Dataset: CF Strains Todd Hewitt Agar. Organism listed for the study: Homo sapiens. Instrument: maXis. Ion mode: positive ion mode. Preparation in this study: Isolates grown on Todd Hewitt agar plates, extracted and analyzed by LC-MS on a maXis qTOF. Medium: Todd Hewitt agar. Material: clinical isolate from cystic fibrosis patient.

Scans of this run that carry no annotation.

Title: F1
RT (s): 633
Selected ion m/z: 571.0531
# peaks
(79.050,15)
(117.089,16)
(138.138,21)
(176.063,17)
(200.859,19)
(200.961,14)
(233.918,16)
(284.286,14)
(292.981,17)
(306.972,15)
(310.914,16)
(311.299,17)
(332.181,14)
(356.322,15)
(360.318,15)
(429.284,14)
(487.420,16)
(535.048,15)
(535.518,15)
(538.558,15)
(568.568,30)
(569.368,100)

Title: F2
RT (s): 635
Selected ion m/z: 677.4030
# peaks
(98.917,8)
(139.106,8)
(144.081,11)
(147.914,9)
(175.026,10)
(184.072,20)
(186.118,9)
(190.063,11)
(218.924,8)
(265.251,9)
(310.227,8)
(320.229,8)
(361.980,8)
(373.266,9)
(420.935,10)
(493.439,10)
(495.277,10)
(607.379,14)
(635.462,8)
(675.417,100)
(675.531,10)
(677.406,38)

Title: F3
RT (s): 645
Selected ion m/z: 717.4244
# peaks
(120.091,15)
(176.070,16)
(190.900,15)
(215.175,15)
(341.892,17)
(402.289,18)
(471.335,16)
(481.239,22)
(497.277,26)
(498.278,34)
(514.241,16)
(561.259,16)
(568.653,15)
(669.396,100)
(670.408,42)
(671.414,19)
(687.405,20)
(702.406,50)
(703.404,21)
(704.391,18)
(704.435,17)
(715.418,16)

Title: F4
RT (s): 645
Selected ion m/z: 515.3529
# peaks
(177.067,14)
(202.992,28)
(218.921,18)
(256.259,36)
(262.860,13)
(271.739,14)
(274.274,15)
(283.263,16)
(284.258,14)
(307.990,14)
(311.287,13)
(399.235,14)
(415.313,14)
(419.191,16)
(426.820,13)
(470.306,14)
(477.661,14)
(512.493,30)
(513.330,25)
(513.424,14)
(513.499,25)
(515.355,100)

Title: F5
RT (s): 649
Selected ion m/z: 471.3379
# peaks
(130.063,12)
(132.986,9)
(135.001,18)
(170.999,10)
(176.062,16)
(184.890,10)
(246.303,15)
(254.139,12)
(257.152,10)
(258.154,12)
(259.162,100)
(312.092,11)
(329.191,12)
(330.994,12)
(387.259,10)
(417.358,9)
(426.270,10)
(427.244,12)
(428.918,8)
(429.296,12)
(468.345,13)
(469.314,9)

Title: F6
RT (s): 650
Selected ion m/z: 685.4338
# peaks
(106.967,14)
(117.089,12)
(123.079,14)
(135.112,13)
(158.956,13)
(176.066,14)
(182.980,14)
(197.929,17)
(227.234,14)
(297.208,15)
(409.267,12)
(412.337,15)
(471.335,13)
(491.837,12)
(495.437,12)
(496.280,12)
(568.549,15)
(570.471,13)
(607.611,12)
(647.425,14)
(682.666,12)
(685.434,100)

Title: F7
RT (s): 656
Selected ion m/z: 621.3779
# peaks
(105.009,17)
(116.072,12)
(135.002,16)
(178.897,14)
(198.940,13)
(226.947,12)
(255.161,15)
(263.198,13)
(297.785,14)
(313.181,100)
(314.183,36)
(319.036,13)
(395.250,14)
(429.289,14)
(431.252,15)
(491.310,13)
(543.002,15)
(553.388,86)
(554.387,25)
(555.400,20)
(619.365,91)
(619.438,20)

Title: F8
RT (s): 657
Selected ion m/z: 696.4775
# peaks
(99.077,17)
(117.091,21)
(124.085,25)
(146.983,19)
(149.002,18)
(166.089,21)
(175.134,18)
(224.019,18)
(287.691,22)
(543.002,23)
(553.402,18)
(554.402,18)
(566.574,22)
(588.175,16)
(594.828,17)
(623.391,51)
(623.448,22)
(627.770,16)
(661.447,29)
(670.460,18)
(679.450,100)
(680.455,48)

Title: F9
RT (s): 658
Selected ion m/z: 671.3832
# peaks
(67.007,8)
(135.001,9)
(135.020,8)
(138.060,9)
(148.997,8)
(193.078,8)
(225.879,9)
(282.274,9)
(287.070,7)
(313.182,18)
(314.182,8)
(442.298,8)
(460.765,9)
(471.335,9)
(602.209,8)
(626.295,8)
(631.430,8)
(632.909,9)
(646.406,8)
(669.433,10)
(669.600,8)
(671.387,100)

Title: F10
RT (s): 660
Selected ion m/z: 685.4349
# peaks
(111.966,12)
(137.107,14)
(158.959,17)
(197.188,15)
(207.125,14)
(210.080,12)
(237.108,15)
(242.280,15)
(252.263,14)
(280.290,12)
(289.209,13)
(298.248,11)
(313.173,12)
(325.283,12)
(434.473,13)
(485.352,12)
(497.266,12)
(501.504,12)
(682.482,16)
(683.416,23)
(683.529,12)
(685.433,100)

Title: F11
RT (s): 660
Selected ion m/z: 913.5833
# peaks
(145.090,12)
(195.033,10)
(200.116,11)
(222.092,14)
(226.950,12)
(303.797,9)
(313.207,11)
(313.267,9)
(355.811,10)
(416.972,11)
(460.867,9)
(553.391,14)
(618.929,8)
(643.107,10)
(659.350,8)
(667.451,8)
(759.190,12)
(875.799,10)
(906.281,9)
(909.571,15)
(910.580,11)
(913.587,100)

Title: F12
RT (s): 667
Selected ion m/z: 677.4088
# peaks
(97.100,14)
(111.118,12)
(133.105,11)
(168.889,11)
(171.168,11)
(176.067,22)
(233.031,11)
(284.814,12)
(285.916,12)
(304.921,12)
(325.276,13)
(337.237,11)
(390.945,11)
(546.485,11)
(553.417,14)
(587.543,11)
(607.426,11)
(632.995,13)
(675.397,12)
(675.452,25)
(675.545,27)
(677.412,100)

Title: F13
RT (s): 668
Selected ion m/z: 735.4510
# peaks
(132.102,22)
(135.003,30)
(147.134,17)
(175.038,18)
(185.887,15)
(209.987,15)
(262.947,20)
(316.193,17)
(359.028,17)
(369.140,16)
(369.786,15)
(383.314,15)
(405.988,16)
(417.171,19)
(423.283,21)
(565.340,18)
(647.427,17)
(693.428,16)
(713.314,16)
(733.428,18)
(733.486,19)
(735.457,100)

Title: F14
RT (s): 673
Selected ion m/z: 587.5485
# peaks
(139.074,7)
(217.919,5)
(224.760,6)
(230.983,5)
(255.160,6)
(293.209,9)
(296.239,5)
(300.304,5)
(313.277,5)
(324.953,5)
(332.971,6)
(333.149,5)
(365.894,5)
(450.990,6)
(500.872,5)
(514.222,5)
(547.163,7)
(550.241,6)
(558.841,5)
(566.148,6)
(585.746,6)
(587.549,100)

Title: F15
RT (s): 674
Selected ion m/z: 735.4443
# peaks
(100.085,13)
(109.101,17)
(110.106,14)
(172.988,14)
(175.033,17)
(193.120,14)
(218.918,14)
(231.023,15)
(235.141,20)
(254.982,16)
(269.986,16)
(270.972,21)
(348.990,14)
(373.066,16)
(394.755,14)
(497.275,23)
(498.287,22)
(499.288,16)
(560.425,14)
(733.514,14)
(733.551,14)
(735.449,100)

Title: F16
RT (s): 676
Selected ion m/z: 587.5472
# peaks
(107.065,4)
(107.964,4)
(132.102,4)
(135.003,5)
(144.991,4)
(147.858,4)
(153.084,4)
(176.064,4)
(177.167,5)
(215.006,4)
(215.041,4)
(218.920,4)
(226.109,6)
(254.978,4)
(299.258,7)
(314.999,6)
(339.349,4)
(361.129,5)
(399.262,4)
(443.682,4)
(566.374,5)
(587.544,100)

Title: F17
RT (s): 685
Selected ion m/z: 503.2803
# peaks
(80.947,13)
(87.046,15)
(135.003,27)
(150.979,21)
(162.052,16)
(163.053,19)
(171.040,15)
(176.066,24)
(197.132,19)
(237.071,18)
(247.048,15)
(252.872,23)
(260.949,13)
(290.065,15)
(329.004,13)
(422.964,15)
(457.282,14)
(458.274,14)
(459.213,24)
(501.360,22)
(501.419,21)
(503.281,100)

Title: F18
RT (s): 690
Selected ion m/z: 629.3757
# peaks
(85.102,9)
(88.046,11)
(90.978,9)
(132.991,10)
(170.915,8)
(176.067,20)
(185.892,8)
(204.035,8)
(240.888,8)
(257.081,8)
(263.108,9)
(288.975,9)
(298.992,8)
(321.143,9)
(346.783,8)
(355.972,9)
(356.088,8)
(496.259,11)
(511.507,10)
(580.570,8)
(627.324,8)
(629.370,100)

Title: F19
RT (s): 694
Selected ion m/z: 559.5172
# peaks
(133.983,8)
(134.068,8)
(135.005,10)
(143.014,8)
(162.070,11)
(163.053,8)
(176.063,16)
(190.900,9)
(226.950,15)
(232.900,8)
(243.103,9)
(246.066,9)
(265.093,9)
(287.027,8)
(298.015,9)
(380.111,8)
(469.323,11)
(473.042,10)
(505.203,8)
(515.318,24)
(553.315,11)
(559.516,100)

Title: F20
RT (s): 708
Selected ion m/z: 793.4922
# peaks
(59.051,14)
(99.085,12)
(138.053,10)
(141.054,11)
(207.125,18)
(257.151,13)
(263.166,10)
(281.054,11)
(322.995,10)
(356.065,12)
(360.955,10)
(396.926,10)
(409.246,10)
(411.219,10)
(447.303,14)
(475.291,11)
(537.284,10)
(554.000,9)
(725.522,100)
(726.516,38)
(727.517,15)
(793.490,43)

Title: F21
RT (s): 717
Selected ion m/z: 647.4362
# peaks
(133.086,12)
(141.154,12)
(142.864,12)
(147.040,12)
(233.018,11)
(324.888,13)
(349.149,11)
(386.239,12)
(409.210,11)
(496.473,12)
(517.835,11)
(535.330,17)
(535.363,11)
(536.332,11)
(564.494,12)
(591.398,15)
(599.377,17)
(606.489,13)
(608.422,100)
(609.424,26)
(645.495,11)
(647.434,37)

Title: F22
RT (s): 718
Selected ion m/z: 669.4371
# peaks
(62.993,13)
(87.047,12)
(117.056,11)
(117.095,12)
(158.966,10)
(162.077,11)
(255.163,10)
(333.192,12)
(377.239,11)
(399.226,10)
(415.941,11)
(465.826,11)
(469.820,11)
(530.092,14)
(530.857,11)
(586.425,12)
(604.576,15)
(666.345,11)
(666.494,11)
(666.575,12)
(666.658,11)
(669.440,100)

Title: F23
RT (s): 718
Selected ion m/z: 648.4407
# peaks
(135.001,15)
(176.060,18)
(186.123,13)
(225.075,12)
(281.932,15)
(313.034,17)
(316.709,15)
(380.826,12)
(389.240,12)
(395.386,12)
(482.333,14)
(508.682,14)
(535.366,15)
(536.326,13)
(553.860,14)
(577.389,14)
(591.390,18)
(606.219,13)
(608.416,100)
(609.424,42)
(610.434,20)
(644.901,14)

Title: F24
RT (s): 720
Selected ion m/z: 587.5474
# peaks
(90.977,12)
(102.093,13)
(135.003,9)
(139.074,9)
(149.094,10)
(167.996,11)
(176.063,17)
(177.125,10)
(195.103,11)
(226.043,10)
(250.863,10)
(259.125,18)
(389.261,10)
(441.700,10)
(450.745,11)
(459.319,10)
(474.318,14)
(475.312,14)
(519.256,13)
(530.375,16)
(585.519,20)
(587.546,100)

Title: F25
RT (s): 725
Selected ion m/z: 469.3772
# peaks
(104.015,84)
(132.093,65)
(135.002,61)
(162.049,70)
(174.046,56)
(176.064,58)
(191.067,100)
(217.046,88)
(221.121,71)
(283.260,74)
(284.302,73)
(297.178,59)
(326.173,51)
(333.175,54)
(335.745,65)
(387.002,81)
(464.310,61)
(466.527,55)
(467.309,54)
(467.427,73)
(467.554,58)
(469.382,65)

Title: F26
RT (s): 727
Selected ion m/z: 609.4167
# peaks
(87.040,6)
(99.083,6)
(131.160,6)
(134.021,7)
(135.001,13)
(150.986,6)
(176.062,6)
(184.886,6)
(203.131,5)
(252.197,6)
(282.276,10)
(283.257,6)
(299.313,6)
(336.927,6)
(338.114,7)
(356.288,6)
(371.172,6)
(441.223,6)
(495.283,6)
(547.495,7)
(588.877,9)
(609.418,100)

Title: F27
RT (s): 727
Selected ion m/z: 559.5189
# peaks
(103.013,9)
(135.007,14)
(135.992,12)
(176.063,10)
(185.888,9)
(230.042,9)
(232.976,9)
(256.945,10)
(261.152,9)
(269.820,9)
(298.032,9)
(317.217,9)
(319.011,9)
(333.146,9)
(356.082,9)
(360.141,9)
(410.789,10)
(437.250,10)
(457.283,16)
(515.316,24)
(557.757,13)
(559.517,100)

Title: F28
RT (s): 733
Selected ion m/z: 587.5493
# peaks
(104.001,11)
(134.020,12)
(143.017,13)
(176.064,20)
(186.909,13)
(226.947,13)
(230.882,14)
(244.979,11)
(247.019,19)
(260.951,10)
(264.980,11)
(270.978,12)
(295.198,11)
(315.005,10)
(315.121,11)
(341.258,11)
(397.114,13)
(401.229,10)
(407.658,11)
(443.023,11)
(585.467,15)
(587.552,100)

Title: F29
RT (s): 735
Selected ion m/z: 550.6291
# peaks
(117.091,11)
(132.963,12)
(133.002,16)
(139.062,12)
(162.057,12)
(176.064,12)
(177.019,12)
(186.088,16)
(196.809,11)
(211.029,11)
(216.926,13)
(244.973,14)
(246.106,11)
(284.922,11)
(312.047,11)
(327.197,17)
(362.355,13)
(367.135,12)
(390.863,11)
(509.416,13)
(548.598,12)
(550.632,100)

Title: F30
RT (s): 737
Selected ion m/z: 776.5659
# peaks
(82.067,15)
(149.046,16)
(162.050,14)
(176.072,15)
(186.078,12)
(206.143,16)
(216.918,11)
(270.974,11)
(311.010,11)
(312.034,15)
(352.916,12)
(384.866,11)
(387.065,12)
(432.897,16)
(468.965,12)
(499.375,11)
(504.448,11)
(528.956,12)
(539.279,11)
(563.165,12)
(663.447,12)
(776.566,100)

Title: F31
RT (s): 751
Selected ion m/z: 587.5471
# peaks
(134.999,10)
(145.885,8)
(156.987,9)
(158.963,22)
(164.995,8)
(176.069,23)
(183.052,9)
(228.964,9)
(255.160,8)
(256.966,10)
(277.262,8)
(287.034,8)
(330.838,8)
(345.259,9)
(382.858,8)
(384.946,9)
(392.892,9)
(427.272,10)
(459.332,8)
(543.328,9)
(585.449,14)
(587.545,100)

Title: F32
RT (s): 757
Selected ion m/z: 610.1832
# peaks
(147.066,16)
(149.044,23)
(221.085,32)
(225.041,13)
(239.096,50)
(240.095,15)
(241.087,19)
(266.996,16)
(285.008,47)
(286.014,23)
(299.059,37)
(300.063,15)
(345.984,13)
(355.070,100)
(356.072,33)
(357.068,20)
(358.057,14)
(373.083,14)
(400.983,14)
(418.991,26)
(419.994,14)
(420.991,17)

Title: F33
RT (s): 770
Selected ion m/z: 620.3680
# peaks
(219.004,32)
(233.013,38)
(357.178,33)
(359.349,39)
(388.172,25)
(457.282,38)
(484.127,35)
(489.403,33)
(537.394,31)
(573.365,62)
(574.348,31)
(575.435,24)
(577.344,22)
(579.329,36)
(609.078,24)
(617.269,27)
(617.411,31)
(617.857,28)
(618.322,43)
(618.431,28)
(618.633,51)
(620.371,100)

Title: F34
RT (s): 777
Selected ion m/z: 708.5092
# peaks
(188.100,10)
(256.253,8)
(267.252,8)
(293.296,9)
(439.201,9)
(495.265,49)
(496.263,10)
(551.323,71)
(551.389,8)
(552.330,43)
(553.953,10)
(607.308,8)
(607.391,100)
(608.391,37)
(609.395,26)
(639.511,8)
(663.452,79)
(663.527,11)
(664.455,16)
(665.463,16)
(705.413,8)
(708.508,11)

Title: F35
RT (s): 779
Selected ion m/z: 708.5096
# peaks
(439.199,10)
(440.201,5)
(480.057,5)
(495.263,51)
(496.268,16)
(551.326,70)
(552.331,26)
(553.112,5)
(553.331,12)
(554.340,6)
(607.389,100)
(607.472,5)
(607.509,7)
(608.392,44)
(609.400,14)
(610.391,6)
(662.625,6)
(663.452,98)
(663.537,8)
(664.458,43)
(665.460,5)
(705.447,7)

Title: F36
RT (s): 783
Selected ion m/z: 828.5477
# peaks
(71.047,12)
(107.059,12)
(108.883,12)
(124.090,11)
(125.072,13)
(148.091,13)
(149.090,14)
(164.147,13)
(165.113,46)
(166.097,100)
(166.170,12)
(169.076,11)
(226.955,11)
(244.164,10)
(362.969,12)
(388.987,12)
(607.379,19)
(607.426,17)
(664.443,12)
(685.433,15)
(697.057,12)
(701.442,11)

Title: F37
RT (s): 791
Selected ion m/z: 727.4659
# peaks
(164.009,2)
(207.995,4)
(214.998,2)
(216.925,3)
(226.954,3)
(229.142,2)
(297.254,2)
(391.961,2)
(420.255,2)
(456.842,3)
(484.355,2)
(545.520,2)
(637.374,5)
(685.436,100)
(685.710,2)
(686.193,2)
(686.438,59)
(687.441,11)
(687.572,3)
(688.451,4)
(723.522,4)
(724.991,3)

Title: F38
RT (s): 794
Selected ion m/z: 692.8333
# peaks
(107.987,17)
(125.101,23)
(134.999,21)
(139.116,21)
(150.925,19)
(158.965,20)
(163.152,18)
(184.080,17)
(216.844,19)
(216.923,35)
(226.950,100)
(236.943,19)
(284.910,19)
(352.889,17)
(412.854,23)
(420.881,21)
(420.921,17)
(549.493,26)
(551.497,17)
(553.151,19)
(651.432,18)
(688.763,16)
